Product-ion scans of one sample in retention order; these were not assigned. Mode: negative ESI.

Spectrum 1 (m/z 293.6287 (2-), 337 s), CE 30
73.4052(1%)
79.9557(1%)
96.9584(3%)
202.2992(1%)
293.6285(100%)
490.2936(1%)

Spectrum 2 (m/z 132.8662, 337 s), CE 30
61.7578(1%)
65.3034(1%)
70.3040(1%)
74.7104(1%)
121.4303(1%)
123.7329(1%)
132.8662(100%)

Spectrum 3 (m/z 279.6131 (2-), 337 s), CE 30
96.9584(39%)
279.6130(100%)
462.2666(20%)
463.2716(1%)

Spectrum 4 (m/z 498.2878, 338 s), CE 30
498.1141(1%)
498.2875(100%)
498.4618(1%)
498.5092(1%)

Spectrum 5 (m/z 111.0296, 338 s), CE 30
52.4520(19%)
52.6707(19%)
73.7638(16%)
84.0188(100%)
90.1233(20%)
104.2550(18%)
111.0296(44%)

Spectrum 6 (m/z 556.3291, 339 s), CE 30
139.0779(1%)
139.0916(1%)
556.3293(100%)

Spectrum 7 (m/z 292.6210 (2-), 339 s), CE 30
64.7616(2%)
96.9585(3%)
97.7802(1%)
107.3821(1%)
116.5896(2%)
154.6216(2%)
259.9607(2%)
292.6210(100%)
441.0230(2%)

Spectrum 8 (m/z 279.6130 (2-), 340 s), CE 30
69.9015(1%)
96.9585(35%)
279.6131(100%)
462.2667(20%)
463.2719(2%)

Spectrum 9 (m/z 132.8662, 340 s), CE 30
52.8679(1%)
53.4240(1%)
75.4336(1%)
79.5467(1%)
132.8662(100%)

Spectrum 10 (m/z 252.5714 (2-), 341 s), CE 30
58.6713(3%)
79.9558(100%)
137.4719(4%)
195.0768(3%)
212.4726(4%)
252.5717(84%)
262.1107(64%)
263.1157(4%)
399.3962(4%)
425.1855(8%)

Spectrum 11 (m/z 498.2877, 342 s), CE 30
55.3645(3%)
55.3680(1%)
124.5681(1%)
498.2875(100%)

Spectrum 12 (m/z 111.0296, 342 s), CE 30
54.2388(8%)
59.3629(11%)
84.0186(100%)
86.5769(9%)
111.0297(92%)

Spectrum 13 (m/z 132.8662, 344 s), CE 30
53.5602(1%)
58.3214(1%)
71.9226(1%)
96.6257(1%)
132.8662(100%)

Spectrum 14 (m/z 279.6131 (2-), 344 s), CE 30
62.4050(1%)
87.9607(1%)
96.9585(16%)
99.3318(1%)
191.3178(1%)
193.3710(1%)
199.4052(3%)
279.6131(100%)
295.1637(1%)
462.2657(9%)

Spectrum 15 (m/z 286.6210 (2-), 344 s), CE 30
71.6537(1%)
71.6576(1%)
96.9584(14%)
147.1595(1%)
197.5340(4%)
242.1167(1%)
286.6208(100%)
304.2120(1%)
476.2849(7%)
482.4882(1%)

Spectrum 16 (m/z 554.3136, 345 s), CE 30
61.5896(3%)
61.5935(1%)
138.5743(1%)
554.3137(100%)

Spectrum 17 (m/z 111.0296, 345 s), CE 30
54.7097(8%)
62.0170(9%)
63.1623(8%)
68.7627(8%)
84.0188(60%)
111.0296(100%)

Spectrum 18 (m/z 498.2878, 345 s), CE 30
55.3645(3%)
124.5688(1%)
498.2876(100%)

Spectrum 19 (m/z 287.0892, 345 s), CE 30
79.9556(12%)
96.9585(100%)

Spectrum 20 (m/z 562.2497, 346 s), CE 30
482.2927(100%)

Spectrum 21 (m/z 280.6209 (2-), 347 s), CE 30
70.1532(1%)
70.1582(1%)
79.9559(1%)
96.9584(11%)
280.6207(100%)
464.2813(6%)
465.2858(1%)

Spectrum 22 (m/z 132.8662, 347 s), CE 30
55.1917(1%)
74.6902(2%)
105.1928(1%)
132.8662(100%)

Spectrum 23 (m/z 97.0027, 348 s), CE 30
78.9576(6%)
83.6396(4%)
97.0026(100%)

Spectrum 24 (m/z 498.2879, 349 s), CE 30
98.9449(1%)
251.1857(1%)
304.2103(1%)
319.2173(1%)
395.0425(1%)
498.2877(100%)

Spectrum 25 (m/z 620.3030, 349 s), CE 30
482.2927(100%)
562.2505(5%)

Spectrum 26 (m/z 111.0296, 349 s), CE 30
84.0189(68%)
111.0295(100%)

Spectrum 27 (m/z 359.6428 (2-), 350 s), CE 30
50.1908(12%)
73.0305(15%)
74.6747(12%)
102.2832(13%)
179.9432(13%)
199.0532(65%)
225.6008(13%)
280.6211(100%)
666.6121(15%)
668.2946(13%)

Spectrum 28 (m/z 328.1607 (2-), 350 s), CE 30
57.0329(4%)
75.0071(33%)
85.0279(21%)
95.0124(2%)
96.9584(40%)
113.0228(7%)
328.1608(100%)
481.2966(24%)
482.3052(2%)
581.3102(8%)

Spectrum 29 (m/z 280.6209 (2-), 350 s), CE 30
70.1533(1%)
70.1581(1%)
79.9557(1%)
96.9585(10%)
197.2286(2%)
280.6207(100%)
463.2728(1%)
464.2803(4%)

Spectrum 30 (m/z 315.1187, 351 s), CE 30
58.4218(51%)
60.2331(51%)
69.8475(49%)
75.2067(54%)
80.3763(54%)
98.4583(54%)
126.2396(56%)
153.0540(100%)
202.0973(64%)
315.1185(52%)

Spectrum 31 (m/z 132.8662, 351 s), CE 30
68.3156(1%)
69.5273(1%)
71.0728(1%)
75.8318(1%)
87.3194(1%)
105.2972(1%)
132.8662(100%)

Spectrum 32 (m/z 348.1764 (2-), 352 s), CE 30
75.0071(17%)
85.0278(10%)
113.0226(4%)
197.4042(7%)
197.4252(5%)
304.2029(2%)
348.1765(100%)
521.3262(16%)
522.3275(3%)
621.3491(2%)

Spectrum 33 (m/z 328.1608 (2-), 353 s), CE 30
75.0073(32%)
85.0281(11%)
86.3517(7%)
96.9587(39%)
137.4061(6%)
202.5160(7%)
328.1597(100%)
339.6420(5%)
481.2997(8%)
581.3231(7%)

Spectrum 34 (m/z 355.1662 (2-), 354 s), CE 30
59.0124(10%)
75.0071(8%)
85.0279(32%)
99.0072(8%)
113.0227(54%)
193.0494(33%)
267.1506(86%)
267.6523(10%)
535.3072(100%)
536.3100(26%)

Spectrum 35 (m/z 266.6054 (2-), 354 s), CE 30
60.6544(1%)
66.6499(1%)
79.9555(1%)
96.9584(8%)
205.4653(1%)
266.6054(100%)
436.2486(5%)
488.2463(1%)

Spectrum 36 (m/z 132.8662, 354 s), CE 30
50.9544(1%)
72.1150(1%)
132.8661(100%)

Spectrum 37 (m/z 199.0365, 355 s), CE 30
74.9816(16%)
87.0070(100%)
137.0589(26%)
181.0491(20%)

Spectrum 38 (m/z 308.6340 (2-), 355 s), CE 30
77.1567(1%)
96.9584(4%)
152.1775(1%)
160.8119(1%)
233.6313(1%)
282.6505(1%)
308.6340(100%)
480.3623(1%)
485.9036(1%)
520.3089(1%)

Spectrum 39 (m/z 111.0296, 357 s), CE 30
67.4943(24%)
84.0188(44%)
111.0298(100%)

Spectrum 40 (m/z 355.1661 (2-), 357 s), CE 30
59.0123(16%)
71.0122(9%)
85.0279(27%)
95.0122(10%)
99.0070(10%)
113.0228(47%)
267.1502(100%)
267.6519(19%)
535.3077(87%)
536.3112(16%)

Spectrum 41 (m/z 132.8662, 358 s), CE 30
50.6553(1%)
53.7239(1%)
54.8307(1%)
83.5393(1%)
89.5372(1%)
127.0996(1%)
132.8662(100%)

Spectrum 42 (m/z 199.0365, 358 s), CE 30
87.0070(100%)
100.0179(20%)
137.0593(43%)
155.0700(32%)
181.0495(88%)

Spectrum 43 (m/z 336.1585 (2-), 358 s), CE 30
75.0072(17%)
85.0277(9%)
87.0071(2%)
96.9585(27%)
112.0148(7%)
113.0226(4%)
336.1580(100%)
463.2900(3%)
479.2804(4%)
497.2924(12%)

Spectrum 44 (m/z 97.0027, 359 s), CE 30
78.9572(29%)
97.0030(100%)

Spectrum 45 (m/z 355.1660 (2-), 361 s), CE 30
59.0123(21%)
71.0122(13%)
75.0071(10%)
85.0277(27%)
99.0072(12%)
113.0228(58%)
267.1502(90%)
267.6513(12%)
535.3077(100%)
536.3113(17%)

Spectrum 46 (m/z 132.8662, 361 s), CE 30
58.5060(3%)
95.1808(2%)
115.7673(2%)
132.8663(100%)

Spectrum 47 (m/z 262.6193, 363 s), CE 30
74.0231(24%)
96.9583(7%)
127.0495(13%)
128.0345(4%)
145.0602(100%)

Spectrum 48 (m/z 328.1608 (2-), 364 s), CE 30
57.0331(4%)
75.0071(37%)
85.0278(23%)
95.0121(3%)
96.9584(48%)
113.0230(10%)
141.8933(11%)
328.1608(100%)
481.2973(33%)
581.3111(4%)

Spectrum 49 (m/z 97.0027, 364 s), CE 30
78.9573(97%)
81.9513(53%)
97.0027(100%)

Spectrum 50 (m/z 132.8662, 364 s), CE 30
110.2359(2%)
132.8662(100%)

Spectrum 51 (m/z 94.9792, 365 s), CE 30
79.9557(62%)
94.9792(100%)

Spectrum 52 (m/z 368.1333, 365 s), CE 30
119.0486(100%)
134.0358(7%)
173.0440(16%)
174.0475(12%)
188.0701(7%)
191.0546(25%)
192.0581(15%)
193.0492(18%)
194.0526(25%)
368.1330(6%)

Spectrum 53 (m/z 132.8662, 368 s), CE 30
75.0068(2%)
79.1076(2%)
129.5534(1%)
132.8662(100%)

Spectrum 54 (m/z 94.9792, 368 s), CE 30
76.9686(7%)
79.9557(58%)
94.9792(100%)

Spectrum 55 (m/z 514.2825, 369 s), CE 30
124.0059(1%)
514.2821(100%)

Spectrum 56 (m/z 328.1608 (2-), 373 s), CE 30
59.0121(6%)
71.0121(8%)
75.0071(38%)
85.0277(16%)
113.0225(9%)
328.1607(100%)
463.2873(20%)
481.2978(34%)
482.2992(6%)
581.3146(13%)

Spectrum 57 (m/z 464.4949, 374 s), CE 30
74.0231(100%)
116.0716(3%)
402.3000(10%)

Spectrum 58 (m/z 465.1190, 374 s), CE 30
74.0231(100%)
75.0264(9%)
403.3028(9%)

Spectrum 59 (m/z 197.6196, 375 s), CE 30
50.6407(65%)
50.6696(62%)
60.0400(86%)
64.7314(72%)
78.1973(68%)
90.8391(82%)
127.8759(73%)
139.2195(75%)
149.7946(100%)
186.9737(92%)

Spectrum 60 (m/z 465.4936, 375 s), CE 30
74.0231(100%)
75.0264(8%)
403.3030(10%)

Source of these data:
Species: Homo sapiens
MS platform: Thermo Q Exactive Plus Orbitrap
Sample: material: jejunum lumen supernatant; time: time point 13; method: HILIC, negative mode; factor: Time point 13
Project: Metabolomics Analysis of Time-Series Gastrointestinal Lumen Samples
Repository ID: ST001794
